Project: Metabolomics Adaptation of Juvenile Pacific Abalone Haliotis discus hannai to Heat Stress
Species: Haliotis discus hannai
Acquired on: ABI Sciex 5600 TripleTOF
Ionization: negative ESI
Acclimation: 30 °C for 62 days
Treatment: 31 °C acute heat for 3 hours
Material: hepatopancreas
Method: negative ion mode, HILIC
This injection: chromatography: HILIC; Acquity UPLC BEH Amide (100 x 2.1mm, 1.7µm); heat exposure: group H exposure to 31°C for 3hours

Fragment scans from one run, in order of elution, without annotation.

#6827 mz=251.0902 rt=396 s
above 50% of base peak: 233.937 | 10-50%: 41.006, 59.015, 61.990, 63.965, 72.994, 78.966, 80.970, 82.975, 85.036, 87.059, 88.043, 90.985, 96.005, 102.053, 106.980, 111.009, 112.084, 131.043, 132.028, 146.981, 155.078, 156.980, 162.014, 163.041, 173.013, 188.939, 214.963

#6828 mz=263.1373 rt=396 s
above 50% of base peak: 61.989, 80.966, 87.007, 203.099 | 10-50%: 59.012, 71.014, 85.032, 95.025, 99.043, 100.041, 113.030, 121.992, 138.942, 145.096, 157.090, 173.095, 184.981, 189.030, 204.001, 220.057, 222.973, 251.156

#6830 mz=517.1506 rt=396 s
above 50% of base peak: 216.046, 324.936 | 10-50%: 61.991, 63.991, 73.030, 78.958, 83.047, 103.001, 109.010, 133.021, 145.005, 175.027, 194.908, 195.055, 321.064, 322.940, 325.925, 333.144, 334.960, 336.907, 338.139, 344.959, 348.048, 370.165, 434.966, 454.291, 473.180, 499.188

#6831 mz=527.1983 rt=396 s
above 50% of base peak: 186.043, 270.062, 306.089, 330.089, 348.093, 390.104, 408.113 | 10-50%: 59.016, 101.032, 193.031, 288.073, 302.073, 349.221, 354.170, 360.071, 364.104, 366.064, 370.235, 372.074, 374.093, 384.094, 426.116, 467.305, 483.146, 483.263, 491.145, 510.206, 517.162

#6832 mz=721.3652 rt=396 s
above 50% of base peak: 210.083, 453.199, 703.294 | 10-50%: 153.064, 242.115, 267.107, 348.109, 377.187, 421.179, 427.792, 567.247, 677.331

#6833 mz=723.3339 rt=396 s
above 50% of base peak: 721.327 | below 10%: 114.056, 142.048, 170.046, 175.019, 202.067, 303.122, 317.063, 321.042, 377.184, 407.174, 421.199, 453.187, 553.234, 561.139, 562.161, 567.244, 578.174, 579.242, 617.270, 619.161, 622.221, 627.265, 635.312, 640.163, 679.257, 705.226, 721.048

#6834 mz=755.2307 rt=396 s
above 50% of base peak: 723.348 | 10-50%: 61.987, 124.097, 129.021, 138.016, 175.025, 231.089, 254.060, 268.100, 335.066, 343.025, 354.051, 358.141, 359.024, 389.089, 411.151, 415.167, 431.205, 432.996, 548.981, 577.214, 595.035, 595.974, 622.189, 633.004, 649.176, 652.158, 737.010

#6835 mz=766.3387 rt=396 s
above 50% of base peak: 577.235 | 10-50%: 89.012, 98.062, 124.009, 132.030, 152.035, 157.020, 170.050, 173.058, 174.989, 182.058, 207.015, 216.102, 247.093, 268.052, 306.075, 313.104, 314.030, 450.176, 499.294, 564.192, 565.672, 571.990, 645.315, 748.308, 755.097, 755.197, 755.421

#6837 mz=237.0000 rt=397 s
above 50% of base peak: 43.000, 61.992, 120.978, 139.000, 158.961, 218.862 | 10-50%: 74.992, 76.975, 90.983, 94.033, 108.043, 114.972, 123.041, 129.015, 132.968, 144.917, 164.903, 174.971, 218.991

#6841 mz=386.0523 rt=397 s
above 50% of base peak: 143.043, 306.077 | 10-50%: 61.988, 97.041, 99.057, 128.033, 145.096, 160.008, 169.058, 175.023, 179.039, 197.060, 211.066, 228.099, 254.082, 272.086, 288.063, 304.052, 324.242, 368.029 | below 10%: 102.005, 105.997, 107.059, 112.037, 112.942, 141.068, 146.051, 153.071

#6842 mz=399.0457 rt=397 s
above 50% of base peak: 381.012 | 10-50%: 61.990, 62.984, 70.028, 72.995, 78.960, 85.027, 88.985, 96.970, 101.025, 108.047, 113.032, 116.931, 124.039, 125.042, 134.040, 136.986, 140.988, 143.053, 145.098, 151.040, 153.052, 174.945, 226.092, 254.974, 306.062, 311.078, 326.902

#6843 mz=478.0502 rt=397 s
above 50% of base peak: 154.046, 224.002, 279.003, 304.013 | 10-50%: 153.092, 155.038, 157.022, 159.021, 200.000, 225.074, 230.020, 242.007, 262.980, 274.100, 275.999, 283.010, 285.234, 285.992, 291.952, 292.942, 296.150, 302.092, 303.114, 307.078, 310.994, 315.124, 322.037, 339.018

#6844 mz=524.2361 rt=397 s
above 50% of base peak: 197.052, 346.132 | 10-50%: 72.008, 104.031, 139.001, 240.092, 241.086, 254.073, 284.082, 302.107, 328.125, 343.009, 351.154, 353.031, 355.075, 360.020, 365.142, 366.053, 369.157, 385.916, 392.080, 395.960, 416.109, 432.157, 462.178, 480.194, 494.226, 506.176

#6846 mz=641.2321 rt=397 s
above 50% of base peak: 561.222 | 10-50%: 124.015, 154.044, 158.025, 166.012, 173.022, 179.039, 180.065, 242.086, 251.074, 263.098, 264.141, 291.033, 299.151, 300.030, 327.988, 344.127, 353.132, 436.033, 465.083, 478.166, 480.157, 484.270, 516.289, 517.216, 547.181, 581.083, 623.167

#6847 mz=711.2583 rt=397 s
above 50% of base peak: 243.021 | 10-50%: 96.959, 124.006, 239.108, 268.084, 321.044, 337.137, 344.158, 345.037, 351.130, 353.142, 367.054, 386.076, 417.019, 429.031, 436.212, 452.215, 461.049, 488.060, 499.093, 517.209, 528.162, 547.872, 549.202, 631.220, 641.208, 667.234, 693.205

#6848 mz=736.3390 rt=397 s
above 50% of base peak: 346.137 | 10-50%: 302.102 | below 10%: 131.048, 133.012, 161.045, 169.080, 172.050, 173.008, 175.019, 187.085, 243.018, 284.091, 321.039, 328.113, 329.109, 407.180, 542.049, 573.294, 575.173, 604.205, 610.102, 618.909, 621.397, 631.205, 636.084, 692.324, 711.172, 711.273

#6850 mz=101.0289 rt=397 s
above 50% of base peak: 43.021, 60.996, 84.949

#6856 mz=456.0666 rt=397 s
above 50% of base peak: 124.006 | 10-50%: 166.013, 282.032 | below 10%: 73.027, 79.956, 80.961, 83.049, 85.998, 87.005, 96.970, 125.025, 128.030, 151.036, 173.006, 182.015, 208.035, 214.010, 215.095, 220.030, 223.024, 241.042, 242.104, 257.025, 313.020, 340.018, 342.011, 343.202, 438.117

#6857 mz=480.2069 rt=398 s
above 50% of base peak: 87.011, 160.058, 230.060 | 10-50%: 86.021, 89.026, 104.033, 112.040, 115.001, 117.023, 119.030, 122.974, 124.009, 130.051, 149.038, 186.081, 208.023, 229.121, 255.096, 256.096, 295.130, 305.144, 362.192, 375.132, 392.209, 418.173, 420.101, 436.177, 456.264

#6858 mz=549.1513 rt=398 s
above 50% of base peak: 462.088 | 10-50%: 61.988, 80.916, 124.003, 145.005, 160.055, 189.082, 262.090, 265.074, 273.117, 332.124, 386.074, 402.061, 405.987, 406.953, 409.139, 410.180, 424.068, 429.412, 444.085, 469.172, 486.252, 489.141, 504.111, 505.225, 532.103, 543.870, 547.419

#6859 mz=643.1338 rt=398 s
above 50% of base peak: 145.015, 321.054, 549.130 | 10-50%: 61.988, 101.026, 175.032, 202.027, 208.025, 221.086, 225.169, 253.022, 255.087, 268.123, 462.097, 462.980, 465.075, 466.121, 469.202, 472.218, 481.078, 484.295, 488.228, 505.288, 532.081, 580.365, 599.066, 599.276, 625.144

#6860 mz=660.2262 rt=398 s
above 50% of base peak: 580.240 | 10-50%: 562.225 | below 10%: 61.989, 63.996, 96.960, 138.080, 141.988, 143.047, 154.022, 155.003, 169.005, 175.025, 203.017, 207.047, 247.040, 394.140, 561.239, 562.904, 565.111, 580.430, 581.243, 597.385, 597.932, 616.136, 616.238, 642.159, 643.053, 643.185

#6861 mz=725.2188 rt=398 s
above 50% of base peak: 580.250 | 10-50%: 96.959, 99.009, 100.043, 102.027, 142.053, 145.018, 154.995, 161.045, 168.111, 243.010, 343.030, 394.142, 491.005, 549.018, 551.381, 561.072, 561.189, 562.241, 564.062, 578.424, 578.978, 582.999, 591.191, 597.396, 645.233, 660.211, 665.200

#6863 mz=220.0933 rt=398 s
above 50% of base peak: 59.014, 61.991, 69.034, 71.013, 74.028, 80.965, 86.065, 87.008, 96.052, 97.067, 110.058, 113.033, 114.056, 122.025, 147.049, 149.009

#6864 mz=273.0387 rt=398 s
above 50% of base peak: 59.014 | 10-50%: 41.999, 66.032, 68.997, 71.011, 83.051, 85.032, 86.065, 89.049, 93.034, 94.040, 107.044, 109.040, 110.065, 110.984, 113.020, 114.052, 116.932, 125.069, 127.057, 128.064, 137.020, 139.018, 143.085, 146.085, 193.132, 213.142, 255.138

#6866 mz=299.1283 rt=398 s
above 50% of base peak: 78.961, 173.013, 223.032 | 10-50%: 59.017, 65.020, 71.011, 73.032, 74.990, 80.914, 83.017, 91.024, 96.960, 102.051, 109.976, 111.013, 119.036, 122.972, 125.102, 128.051, 167.102, 193.131, 198.060, 211.105, 216.896, 217.010, 262.989, 266.967, 282.994

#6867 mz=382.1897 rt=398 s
above 50% of base peak: 188.086 | 10-50%: 45.003, 64.968, 78.957, 79.955, 85.032, 87.008, 101.023, 104.030, 107.989, 112.072, 115.037, 116.035, 122.974, 124.001, 130.090, 141.015, 156.060, 157.969, 159.000, 162.100, 174.057, 180.024, 181.042, 182.091, 188.972, 201.035, 203.079

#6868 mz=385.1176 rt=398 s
above 50% of base peak: 59.014, 61.988, 101.023, 193.043, 341.208 | 10-50%: 71.011, 72.994, 75.005, 78.918, 80.916, 89.025, 95.949, 103.005, 113.032, 119.033, 126.003, 126.896, 127.046, 128.017, 130.029, 131.027, 133.015, 145.062, 222.042, 257.147, 322.130, 340.191, 382.135

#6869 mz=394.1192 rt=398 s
above 50% of base peak: 174.074, 218.009 | 10-50%: 59.018, 67.024, 72.990, 85.028, 87.013, 95.979, 101.023, 110.021, 111.008, 113.026, 115.001, 129.016, 130.048, 162.029, 175.014, 219.004, 223.965, 225.102, 229.085, 230.018, 230.133, 235.015, 236.016, 247.018, 268.045, 376.028

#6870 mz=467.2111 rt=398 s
above 50% of base peak: 177.074, 219.087 | 10-50%: 40.020, 42.998, 61.989, 80.916, 83.049, 96.016, 98.025, 101.023, 105.017, 111.052, 115.010, 124.015, 127.048, 134.985, 136.040, 144.033, 145.047, 153.033, 155.051, 246.062, 248.039, 252.124, 263.108, 267.158, 279.064, 407.072

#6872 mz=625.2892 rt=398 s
above 50% of base peak: 615.181 | 10-50%: 100.040, 119.032, 160.064, 173.002, 220.078, 360.181, 404.171, 535.226 | below 10%: 61.986, 82.969, 87.014, 89.022, 101.025, 109.973, 142.055, 183.076, 312.116, 445.202, 460.166, 461.170, 463.095, 463.824, 467.123, 479.191, 491.207, 581.205, 623.276

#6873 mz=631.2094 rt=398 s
above 50% of base peak: 551.206, 625.246 | 10-50%: 89.024, 189.088, 319.103, 404.165, 477.169, 480.080, 497.886, 498.105, 507.182, 510.292, 511.162, 514.602, 517.143, 519.145, 524.110, 527.917, 535.145, 542.128, 543.221, 549.258, 549.492, 550.702, 568.346, 613.238, 623.315, 625.099

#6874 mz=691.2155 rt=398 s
above 50% of base peak: 627.180, 631.174 | 10-50%: 61.988, 96.956, 203.009, 220.078, 238.874, 250.945, 258.060, 309.173, 321.115, 507.188, 530.953, 532.995, 540.042, 540.261, 558.190, 559.173, 562.215, 567.184, 571.146, 577.049, 587.017, 589.000, 609.079, 611.179, 613.199, 673.212

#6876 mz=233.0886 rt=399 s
above 50% of base peak: 154.949 | 10-50%: 102.059, 115.086, 136.941, 159.075, 229.119 | below 10%: 59.017, 68.997, 73.036, 74.028, 76.969, 80.917, 96.008, 104.040, 145.066, 172.969, 173.091, 196.908, 222.124, 222.935, 223.939, 224.880, 225.079, 225.268, 226.821, 227.008, 227.258, 229.737

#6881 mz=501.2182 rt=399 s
above 50% of base peak: 131.045, 195.079, 238.091, 255.111, 326.141, 369.152, 386.165, 439.203, 483.195 | 10-50%: 61.985, 101.018, 111.018, 112.039, 116.928, 127.052, 161.013, 181.061, 198.085, 221.066, 224.072, 243.034, 259.098, 276.976, 339.080, 352.119, 357.104, 438.240, 461.098

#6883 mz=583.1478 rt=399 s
above 50% of base peak: 446.246, 581.320

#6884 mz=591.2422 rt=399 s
above 50% of base peak: 583.107 | 10-50%: 61.990, 115.007, 427.199, 475.188, 583.382 | below 10%: 88.985, 103.039, 125.075, 135.031, 160.065, 215.105, 241.086, 278.086, 285.080, 428.115, 436.042, 446.246, 452.209, 457.042, 462.197, 463.201, 465.993, 469.163, 469.348, 476.168, 547.123, 573.204

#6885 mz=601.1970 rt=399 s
above 50% of base peak: 521.216, 591.205 | 10-50%: 61.986, 175.071, 327.131, 357.144, 375.140, 425.180, 477.123, 486.258, 488.274, 489.682, 491.201, 493.237, 494.161, 496.128, 500.196, 502.156, 503.186, 505.130, 507.315, 511.079, 513.238, 522.015, 523.030, 528.269, 557.111, 583.219

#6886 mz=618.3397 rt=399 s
above 50% of base peak: 588.297, 601.173 | 10-50%: 96.960, 111.027, 113.024, 141.014, 145.011, 146.078, 161.061, 163.100, 171.003, 179.058, 185.051, 235.086, 494.439, 496.200, 498.030, 501.275, 502.137, 521.196, 524.197, 528.111, 530.280, 555.318, 570.284, 582.382, 600.288, 601.297

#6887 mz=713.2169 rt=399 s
above 50% of base peak: 61.992, 113.024, 118.894, 136.986, 153.010, 167.082, 172.074, 183.973, 209.088, 212.068, 245.010, 321.069, 326.189, 343.126, 357.200, 365.075, 569.271, 570.290, 576.168, 577.204, 577.775, 580.189, 587.721, 588.314, 597.399, 609.270, 618.318, 695.219

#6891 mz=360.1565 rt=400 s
above 50% of base peak: 61.989, 71.016, 74.023, 75.016, 80.919, 85.027, 87.008, 88.043, 88.992, 96.008, 96.956, 98.022, 103.008, 110.025, 115.002, 124.004, 131.048, 135.058, 145.015, 164.078, 165.108, 166.088, 168.035, 179.003, 200.140, 209.082, 225.129, 278.105

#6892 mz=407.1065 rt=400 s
above 50% of base peak: 59.013 | 10-50%: 78.957, 85.031, 114.049, 135.968, 143.050, 148.033, 148.992, 153.057, 157.032, 158.202, 169.066, 225.007, 235.043, 246.016, 248.174, 250.931, 252.097, 254.957, 255.118, 257.070, 261.117, 276.077, 279.066, 280.976, 324.903, 342.167, 371.245

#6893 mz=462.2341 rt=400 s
above 50% of base peak: 61.991, 87.011, 128.035, 214.072, 300.047 | 10-50%: 58.033, 59.012, 59.971, 88.041, 88.991, 97.031, 106.982, 126.006, 127.049, 131.084, 133.989, 136.960, 170.048, 229.026, 290.039, 294.064, 297.118, 301.024, 302.005, 314.023, 315.119, 323.122, 418.182

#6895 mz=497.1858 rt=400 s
above 50% of base peak: 59.014, 61.987, 174.043, 188.059, 294.088, 321.054, 453.199, 481.057 | 10-50%: 58.027, 87.008, 142.057, 204.051, 233.065, 300.083, 302.083, 308.097, 310.992, 311.106, 315.020, 332.972, 333.139, 334.066, 342.039, 347.123, 351.107, 352.024, 354.102, 396.123

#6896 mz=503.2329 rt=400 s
above 50% of base peak: 61.987, 440.311, 459.274 | 10-50%: 62.986, 64.057, 83.052, 85.028, 97.028, 100.037, 103.026, 113.024, 124.009, 133.007, 144.081, 156.065, 161.041, 166.064, 329.188, 339.072, 353.219, 358.178, 360.093, 378.094, 404.199, 424.143, 455.181, 467.302, 485.202

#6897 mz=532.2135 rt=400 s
above 50% of base peak: 469.303 | 10-50%: 61.989, 78.918, 89.022, 113.021, 156.027, 216.046, 241.077, 274.107, 275.085, 352.076, 412.112, 472.141, 503.139 | below 10%: 71.012, 189.036, 201.027, 288.094, 324.159, 331.085, 338.059, 341.146, 342.146, 343.996, 359.147, 373.180, 374.047, 375.075

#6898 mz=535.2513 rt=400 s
above 50% of base peak: 175.073 | 10-50%: 61.995, 78.917, 80.909, 87.009, 113.020, 125.006, 145.054, 170.045, 188.096, 275.092, 298.020, 304.052, 314.224, 319.148, 322.128, 327.134, 332.957, 335.199, 336.119, 341.141, 342.203, 353.135, 359.149, 364.112, 377.146, 469.281, 517.124

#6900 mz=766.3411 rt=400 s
above 50% of base peak: 247.090, 577.231 | 10-50%: 142.050, 170.041, 173.056, 450.173, 748.277 | below 10%: 87.009, 98.061, 101.033, 202.071, 559.210, 575.467, 660.276

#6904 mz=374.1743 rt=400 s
above 50% of base peak: 241.119 | 10-50%: 61.988, 197.133, 224.061, 258.142 | below 10%: 74.025, 78.922, 84.049, 87.012, 96.012, 96.956, 99.042, 113.039, 124.014, 126.068, 128.041, 130.094, 141.107, 157.011, 207.031, 222.126, 242.082, 278.077, 294.117, 314.028, 330.124, 338.139, 339.111

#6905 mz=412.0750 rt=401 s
above 50% of base peak: 218.009 | 10-50%: 78.962, 80.965, 110.027, 166.017, 195.010, 200.048, 260.021, 268.043, 286.044, 376.039 | below 10%: 61.995, 79.959, 87.011, 124.007, 132.035, 134.045, 152.043, 178.051, 190.018, 194.012, 199.095, 216.995, 224.998, 236.020, 280.072, 288.013, 314.025

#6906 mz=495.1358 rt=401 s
above 50% of base peak: 152.998, 321.125, 405.084 | 10-50%: 59.017, 61.994, 80.965, 87.012, 89.026, 94.982, 96.966, 112.000, 113.027, 122.975, 123.979, 145.027, 175.021, 260.033, 271.021, 313.037, 318.985, 333.129, 345.061, 350.159, 376.028, 403.067, 435.162, 477.089, 493.586
